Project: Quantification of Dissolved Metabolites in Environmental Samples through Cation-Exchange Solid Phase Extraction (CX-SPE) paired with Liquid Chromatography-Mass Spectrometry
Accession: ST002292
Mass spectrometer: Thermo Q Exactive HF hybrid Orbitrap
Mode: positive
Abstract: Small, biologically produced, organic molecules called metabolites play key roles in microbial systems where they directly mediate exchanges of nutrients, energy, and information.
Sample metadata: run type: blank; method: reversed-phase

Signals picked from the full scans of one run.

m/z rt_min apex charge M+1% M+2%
306.116 4.23 1.4e5 - - -
197.063 4.23 1.2e5 - - -
130.123 4.23 5.0e5 - - -
150.055 4.23 1.8e5 - - -
151.112 4.23 1.1e5 - - -
177.055 4.24 2.4e5 - - -
153.055 4.25 3.9e5 1 9 -
248.128 4.25 9.8e4 - - -
409.005 4.27 8.9e4 - - -
276.160 4.27 8.6e4 - - -
171.047 4.27 1.2e5 - - -
193.050 4.27 1.1e5 - - -
219.141 4.28 9.8e4 - - -
266.175 4.29 2.7e5 1 20 -
280.191 4.29 2.2e5 1 24 -
232.133 4.29 1.4e5 - - -
314.175 4.29 3.2e5 1 22 -
155.547 4.30 1.7e5 - - -
316.064 4.30 2.0e5 1 17 -
107.086 4.30 1.2e5 - - -
188.563 4.31 3.2e5 - - -
200.071 4.31 1.9e5 - - -
313.141 4.32 1.4e5 - - -
151.039 4.32 9.4e4 - - -
151.075 4.33 9.8e4 - - -
144.982 4.34 2.4e5 - - -
204.136 4.34 1.3e5 - - -
130.065 4.34 1.3e5 - - -
146.980 4.34 1.2e5 - - -
170.058 4.34 8.4e4 - - -
155.055 4.35 1.8e5 - - -
155.107 4.36 1.2e5 - - -
285.519 4.36 1.1e5 - - -
193.134 4.36 8.5e4 - - -
207.088 4.37 1.8e5 - - -
205.097 4.38 4.6e5 1 11 -
570.032 4.39 1.9e5 1 22 -
206.082 4.39 1.3e5 - - -
167.070 4.39 2.4e5 - - -
238.180 4.39 1.1e5 - - -
150.091 4.39 8.7e4 - - -
260.165 4.40 9.1e4 - - -
269.186 4.40 8.2e4 - - -
188.564 4.41 3.7e5 - - -
210.113 4.41 9.8e4 - - -
300.160 4.41 9.1e4 - - -
192.102 4.44 3.4e5 1 14 -
169.142 4.44 3.2e5 - - -
190.086 4.44 8.6e4 - - -
236.128 4.45 8.4e4 - - -
288.069 4.45 2.0e5 - - -
188.563 4.46 3.1e5 - - -
159.117 4.47 1.1e5 - - -
150.055 4.47 8.6e4 - - -
163.039 4.47 1.5e5 - - -
313.141 4.47 1.4e5 - - -
200.128 4.48 2.4e5 1 16 -
125.096 4.49 1.0e5 - - -
110.060 4.49 3.1e5 - - -
165.091 4.49 1.8e5 - - -
105.034 4.49 8.7e4 - - -
193.086 4.50 1.4e5 - - -
232.133 4.50 9.5e4 - - -
250.144 4.50 1.4e5 - - -
179.107 4.51 2.8e5 - - -
242.139 4.51 1.3e5 - - -
195.102 4.52 4.3e5 - - -
144.138 4.53 4.5e5 1 9 -
177.055 4.53 4.1e5 1 14 -
280.191 4.53 2.1e5 1 18 -
188.563 4.53 3.2e5 - - -
177.091 4.53 1.7e5 - - -
266.054 4.53 1.6e5 - - -
154.123 4.55 2.7e5 - - -
231.142 4.56 3.5e5 1 13 -
155.107 4.56 2.3e5 - - -
188.563 4.56 3.9e5 - - -
146.060 4.56 3.7e5 1 12 -
109.102 4.56 3.7e5 - - -
173.117 4.56 1.1e5 - - -
314.139 4.56 9.7e4 - - -
236.222 4.57 2.0e5 - - -
213.146 4.57 1.3e5 - - -
314.085 4.58 1.6e5 - - -
313.141 4.58 1.3e5 - - -
534.313 4.58 1.2e5 - - -
135.104 4.59 1.4e5 - - -
272.132 4.59 8.9e4 - - -
182.118 4.59 2.6e5 - - -
204.102 4.60 8.3e4 - - -
230.085 4.61 1.9e5 - - -
275.143 4.61 9.5e4 - - -
262.144 4.61 8.4e4 - - -
208.133 4.62 2.0e5 - - -
216.102 4.62 3.9e5 1 17 -
223.060 4.62 1.1e5 - - -
294.116 4.62 8.7e4 - - -
340.260 4.63 1.7e5 - - -
197.063 4.64 5.8e5 1 11 -
188.563 4.64 3.5e5 - - -
328.100 4.64 2.1e5 1 23 -
147.044 4.65 1.5e5 - - -
165.055 4.65 3.3e5 - - -
157.122 4.65 1.4e5 - - -
139.112 4.66 1.6e5 - - -
181.122 4.66 1.0e5 - - -
182.129 4.67 1.0e5 - - -
180.102 4.68 5.2e5 1 10 -
246.149 4.68 2.0e5 - - -
306.116 4.68 1.9e5 - - -
180.138 4.68 1.7e5 - - -
304.064 4.68 1.2e5 - - -
171.047 4.68 1.2e5 - - -
161.060 4.69 5.4e5 1 9 -
298.144 4.69 3.1e5 1 19 -
337.093 4.69 8.2e4 - - -
150.091 4.69 1.3e5 - - -
163.039 4.69 9.7e4 - - -
179.070 4.69 9.6e4 - - -
147.081 4.70 1.4e5 - - -
242.175 4.70 8.6e4 - - -
197.117 4.71 3.1e5 1 13 -
205.086 4.71 1.1e5 - - -
195.102 4.71 4.4e5 1 14 -
370.075 4.71 1.3e5 - - -
423.021 4.72 2.1e5 1 18 -
584.048 4.72 9.5e4 - - -
543.021 4.72 8.7e4 - - -
350.082 4.73 8.3e4 - - -
191.070 4.74 1.5e5 - - -
109.102 4.75 3.2e5 - - -
173.117 4.75 1.2e5 - - -
111.985 4.75 9.5e4 - - -
155.107 4.76 2.0e5 - - -
176.107 4.76 9.6e4 - - -
294.207 4.76 1.4e5 - - -
190.050 4.77 1.5e5 - - -
148.076 4.77 4.6e5 1 10 -
326.233 4.77 9.8e4 - - -
166.080 4.78 1.2e5 - - -
188.563 4.79 3.6e5 - - -
282.170 4.79 8.2e4 - - -
167.070 4.80 1.1e5 - - -
540.058 4.80 9.6e4 - - -
216.159 4.81 3.6e5 1 12 -
143.073 4.81 2.8e5 - - -
139.112 4.81 1.6e5 - - -
157.122 4.81 1.4e5 - - -
162.091 4.81 2.3e5 - - -
264.196 4.81 1.0e5 - - -
161.060 4.82 3.8e5 1 10 -
194.154 4.82 5.8e5 1 12 -
134.071 4.82 5.2e5 1 7 -
342.080 4.83 3.1e5 1 22 -
173.060 4.83 1.1e5 - - -
222.505 4.83 8.9e4 - - -
206.081 4.83 2.1e5 - - -
234.149 4.83 1.7e5 - - -
138.995 4.83 9.9e4 - - -
224.554 4.83 8.4e4 - - -
350.082 4.84 2.0e5 - - -
344.095 4.84 1.3e5 - - -
217.050 4.84 8.3e4 - - -
147.044 4.85 2.5e5 - - -
197.117 4.86 1.7e5 - - -
107.086 4.86 1.4e5 - - -
190.050 4.87 1.0e5 - - -
163.075 4.88 1.9e5 - - -
183.112 4.88 1.7e5 - - -
137.988 4.89 9.6e4 - - -
184.161 4.90 3.9e5 - - -
122.097 4.90 2.3e5 - - -
314.175 4.90 1.3e5 1 29 -
130.541 4.90 1.3e5 - - -
266.061 4.90 9.6e4 - - -
108.081 4.91 1.6e5 - - -
222.506 4.91 1.2e5 - - -
153.033 4.91 9.8e4 - - -
151.556 4.91 3.9e5 - - -
122.089 4.91 3.5e5 - - -
237.083 4.91 2.8e5 2 23 -
183.151 4.91 2.2e5 - - -
172.069 4.91 2.1e5 2 26 -
440.171 4.91 1.9e5 1 27 -
148.552 4.91 1.4e5 - - -
152.071 4.91 1.1e5 - - -
390.034 4.91 8.5e4 - - -
160.060 4.92 5.2e5 2 18 -
151.091 4.92 5.0e5 1 15 -
139.547 4.92 3.4e5 - - -
301.102 4.92 3.1e5 - - -
204.136 4.92 1.9e5 - - -
317.075 4.92 1.7e5 - - -
200.075 4.92 1.6e5 - - -
163.579 4.92 1.5e5 - - -
292.092 4.92 1.5e5 - - -
220.589 4.92 1.5e5 - - -
399.144 4.92 1.4e5 - - -
174.954 4.92 1.3e5 - - -
159.041 4.92 1.1e5 - - -
194.081 4.92 9.3e4 - - -
143.066 4.92 8.3e4 - - -
188.563 4.92 3.9e5 - - -
141.110 4.92 3.5e5 - - -
193.131 4.92 3.1e5 - - -
154.123 4.92 2.6e5 - - -
150.552 4.92 2.4e5 - - -
296.052 4.92 1.8e5 - - -
123.117 4.92 1.4e5 - - -
364.304 4.92 1.3e5 - - -
132.078 4.92 1.2e5 - - -
169.544 4.92 1.1e5 - - -
137.112 4.92 1.0e5 - - -
342.129 4.92 9.0e4 - - -
172.146 4.93 2.2e5 - - -
248.165 4.93 1.9e5 - - -
178.550 4.93 1.0e5 - - -
288.196 4.94 3.9e5 1 23 -
218.081 4.94 1.9e5 - - -
150.085 4.94 9.0e4 - - -
92.523 4.94 8.8e4 - - -
326.085 4.94 2.5e5 - - -
192.102 4.94 8.9e4 - - -
334.201 4.95 2.2e5 1 20 -
273.127 4.95 2.0e5 - - -
274.201 4.95 1.5e5 - - -
190.058 4.95 1.2e5 - - -
250.051 4.95 8.6e4 - - -
101.985 4.96 1.2e5 - - -
313.141 4.96 1.0e5 - - -
156.138 4.96 1.5e5 - - -
181.086 4.96 1.1e5 - - -
211.079 4.96 1.0e5 - - -
302.175 4.97 1.3e5 - - -
232.133 4.98 1.3e5 - - -
133.065 4.98 1.0e5 - - -
298.144 4.99 4.8e5 1 18 -
194.118 4.99 3.3e5 1 10 -
248.128 4.99 8.8e4 - - -
131.049 4.99 2.0e5 - - -
330.207 5.00 1.1e5 - - -
137.060 5.00 3.7e5 - - -
206.081 5.00 9.4e4 - - -
178.086 5.01 1.5e5 - - -
155.053 5.01 1.1e5 - - -
195.065 5.01 2.4e5 - - -
207.102 5.01 1.2e5 - - -
181.068 5.02 4.1e5 1 12 -
222.076 5.02 8.8e4 - - -
224.128 5.03 1.6e5 - - -
342.170 5.03 9.4e4 - - -
220.097 5.04 1.1e5 - - -
188.564 5.05 3.7e5 - - -
143.073 5.05 2.0e5 - - -
326.254 5.06 5.7e5 1 15 -
354.285 5.06 2.9e5 1 18 -
222.149 5.06 1.5e5 - - -
164.067 5.06 3.3e5 - - -
324.238 5.06 2.2e5 1 16 -
221.117 5.06 1.6e5 - - -
188.563 5.07 4.7e5 - - -
200.071 5.07 1.0e5 - - -
165.055 5.07 1.2e5 - - -
225.112 5.08 1.2e5 - - -
229.126 5.08 1.2e5 - - -
157.043 5.08 1.2e5 - - -
278.212 5.08 1.1e5 - - -
329.194 5.08 2.5e5 - - -
211.079 5.08 1.1e5 - - -
437.036 5.09 1.6e5 - - -
263.037 5.10 1.1e5 - - -
184.161 5.10 2.4e5 - - -
195.065 5.11 1.9e5 - - -
222.506 5.11 9.1e4 - - -
165.091 5.11 2.3e5 - - -
363.301 5.11 1.7e5 1 30 -
233.117 5.11 1.6e5 - - -
111.044 5.11 1.2e5 - - -
339.109 5.11 1.0e5 - - -
171.102 5.12 5.4e5 1 10 -
189.112 5.12 5.1e5 1 11 -
175.573 5.12 4.8e5 2 19 -
125.096 5.12 2.1e5 - - -
211.094 5.12 1.2e5 - - -
278.175 5.12 1.1e5 - - -
203.070 5.12 1.0e5 - - -
180.033 5.12 9.9e4 - - -
157.025 5.12 8.7e4 - - -
294.116 5.12 8.4e4 - - -
268.086 5.13 5.8e5 1 12 -
221.060 5.13 5.5e5 1 9 -
152.017 5.13 4.9e5 - - -
309.112 5.13 3.5e5 1 14 -
284.058 5.13 1.8e5 - - -
241.088 5.13 1.3e5 - - -
221.081 5.13 1.1e5 - - -
177.091 5.14 3.7e5 - - -
360.181 5.14 1.5e5 - - -
202.050 5.14 1.3e5 - - -
222.506 5.15 8.4e4 - - -
236.165 5.15 2.1e5 1 17 -
213.160 5.15 1.7e5 - - -
144.138 5.16 5.7e5 1 8 -
152.995 5.16 2.3e5 - - -
150.128 5.16 1.4e5 - - -
165.151 5.16 8.8e4 - - -
192.066 5.17 3.6e5 - - -
214.144 5.17 3.6e5 - - -
224.165 5.17 2.1e5 - - -
191.070 5.17 1.7e5 - - -
316.155 5.17 1.0e5 - - -
210.205 5.18 2.0e5 - - -
185.173 5.19 1.8e5 - - -
209.117 5.20 2.0e5 - - -
344.095 5.20 9.3e4 - - -
161.060 5.21 3.4e5 - - -
159.081 5.21 9.6e4 - - -
147.044 5.21 1.3e5 - - -
229.086 5.23 2.5e5 - - -
274.144 5.23 1.6e5 - - -
324.123 5.23 3.3e5 1 24 -
207.102 5.23 1.6e5 - - -
189.091 5.23 1.3e5 - - -
231.048 5.24 5.9e5 1 16 -
161.565 5.24 1.3e5 - - -
188.563 5.25 3.3e5 - - -
247.133 5.25 1.5e5 - - -
181.068 5.25 2.2e5 - - -
222.076 5.25 1.0e5 - - -
165.055 5.25 9.2e4 - - -
191.107 5.26 3.4e5 1 13 -
198.058 5.26 1.2e5 - - -
292.191 5.26 1.0e5 - - -
330.170 5.26 9.5e4 - - -
179.107 5.26 5.6e5 - - -
167.576 5.26 1.1e5 - - -
245.067 5.27 1.1e5 - - -
350.082 5.28 2.6e5 1 17 -
109.102 5.28 1.4e5 - - -
181.122 5.28 1.4e5 - - -
252.091 5.28 1.3e5 - - -
147.062 5.28 1.3e5 - - -
192.102 5.28 8.9e4 - - -
192.066 5.28 2.5e5 - - -
175.075 5.28 1.7e5 - - -
147.081 5.28 1.1e5 - - -
233.061 5.29 8.6e4 - - -
188.564 5.29 3.7e5 - - -
202.144 5.29 1.4e5 - - -
184.133 5.30 3.5e5 1 14 -
237.076 5.30 9.8e4 - - -
233.157 5.30 4.5e5 1 15 -
238.180 5.30 1.6e5 - - -
219.065 5.31 1.7e5 - - -
159.081 5.32 1.6e5 - - -
217.089 5.32 1.6e5 - - -
156.060 5.32 2.0e5 2 24 -
256.155 5.33 1.8e5 - - -
351.109 5.33 1.0e5 - - -
165.091 5.33 3.7e5 1 13 -
211.097 5.33 3.6e5 - - -
248.165 5.33 3.5e5 1 16 -
238.054 5.33 1.6e5 - - -
105.034 5.33 1.6e5 - - -
217.089 5.33 1.4e5 - - -
198.004 5.34 1.5e5 - - -
314.175 5.34 8.2e4 - - -
350.083 5.35 2.2e5 1 26 -
245.067 5.35 1.2e5 - - -
209.117 5.35 2.7e5 1 18 -
206.118 5.35 1.3e5 - - -
344.096 5.35 1.2e5 - - -
265.144 5.35 1.0e5 - - -
272.128 5.36 8.4e4 - - -
157.122 5.36 1.8e5 - - -
228.102 5.36 1.1e5 - - -
139.112 5.37 2.2e5 - - -
260.128 5.37 1.8e5 1 19 -
221.117 5.38 1.6e5 - - -
472.089 5.38 9.6e4 - - -
276.160 5.39 8.3e4 - - -
123.097 5.39 1.1e5 - - -
226.144 5.39 8.6e4 - - -
192.066 5.41 1.9e5 - - -
261.058 5.41 1.1e5 - - -
302.115 5.42 1.6e5 - - -
236.222 5.42 1.4e5 - - -
191.164 5.42 2.9e5 - - -
213.146 5.42 1.4e5 - - -
174.055 5.43 2.6e5 - - -
162.555 5.43 2.0e5 - - -
226.607 5.43 8.7e4 - - -
418.292 5.44 2.5e5 - - -
250.144 5.44 2.2e5 1 15 -
395.216 5.44 1.8e5 - - -
205.086 5.44 2.6e5 1 17 -
206.094 5.44 2.1e5 - - -
398.182 5.44 1.1e5 - - -
176.554 5.45 2.3e5 - - -
222.113 5.45 1.9e5 - - -
